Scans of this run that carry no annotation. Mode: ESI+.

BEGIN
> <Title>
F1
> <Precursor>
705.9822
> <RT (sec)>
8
#mass;Intensity [%]
582.027;4
602.022;18
603.019;4
622.026;28
644.012;100
645.018;16
685.965;5
705.979;37
END

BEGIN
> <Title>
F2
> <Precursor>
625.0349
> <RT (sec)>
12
#mass;Intensity [%]
393.969;3
455.985;3
475.992;2
477.988;4
540.005;12
558.016;4
622.029;100
623.031;18
END

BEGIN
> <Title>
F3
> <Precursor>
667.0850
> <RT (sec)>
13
#mass;Intensity [%]
162.077;3
175.115;3
191.074;18
219.081;3
226.949;9
262.909;3
271.078;17
272.941;3
285.091;24
317.069;6
327.047;8
339.064;5
340.934;3
353.072;9
468.166;5
525.185;3
533.177;6
539.998;5
555.260;3
622.027;100
623.032;13
END

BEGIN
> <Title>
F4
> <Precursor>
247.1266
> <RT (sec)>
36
#mass;Intensity [%]
72.085;37
82.067;3
84.048;100
85.033;5
85.051;9
97.030;4
102.058;5
110.977;8
115.064;3
116.068;4
118.087;8
128.987;4
130.051;14
138.090;4
139.087;3
142.124;4
152.079;3
156.101;24
157.105;4
184.096;56
200.125;5
215.116;3
230.098;5
245.096;6
END

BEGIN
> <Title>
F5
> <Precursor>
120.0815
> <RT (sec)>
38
#mass;Intensity [%]
77.043;36
78.045;3
81.039;3
91.057;43
92.061;5
93.072;3
95.052;16
102.049;10
103.056;100
104.059;13
105.046;19
106.049;2
117.058;3
118.066;11
120.082;17
END

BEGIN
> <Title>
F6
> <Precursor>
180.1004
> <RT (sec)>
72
#mass;Intensity [%]
97.971;12
113.965;5
120.044;10
138.054;31
139.060;32
140.066;7
152.072;8
164.068;13
165.074;7
180.100;100
END

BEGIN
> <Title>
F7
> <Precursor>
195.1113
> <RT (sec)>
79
#mass;Intensity [%]
70.070;26
98.063;100
99.066;5
107.050;16
135.044;14
151.123;3
164.982;6
165.095;3
195.111;52
END

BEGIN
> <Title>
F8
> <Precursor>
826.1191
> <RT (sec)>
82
#mass;Intensity [%]
159.092;2
188.069;35
189.073;5
203.051;4
205.095;17
249.060;3
622.028;100
623.031;12
644.014;4
END

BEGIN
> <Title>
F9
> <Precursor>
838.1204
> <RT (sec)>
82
#mass;Intensity [%]
249.057;10
365.102;4
644.009;100
645.012;14
646.010;4
END

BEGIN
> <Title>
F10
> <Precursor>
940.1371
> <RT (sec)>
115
#mass;Intensity [%]
135.003;5
319.113;61
320.115;6
644.011;100
645.017;18
END

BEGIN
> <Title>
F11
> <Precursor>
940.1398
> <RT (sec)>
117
#mass;Intensity [%]
135.002;7
319.114;58
320.109;5
644.011;100
645.009;12
END

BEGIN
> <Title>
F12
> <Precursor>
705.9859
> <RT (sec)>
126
#mass;Intensity [%]
135.003;6
582.018;5
602.025;10
622.040;19
644.010;100
645.011;11
705.985;31
END

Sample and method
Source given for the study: food metagenome
Acquired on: maXis
Preparation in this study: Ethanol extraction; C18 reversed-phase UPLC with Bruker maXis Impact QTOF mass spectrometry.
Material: food
Method: C18 RP-UPLC, Bruker maXis Impact QTOF
Extract: ethanol
Data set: ONR - Human Diet - QTOF
Tags: food
MassIVE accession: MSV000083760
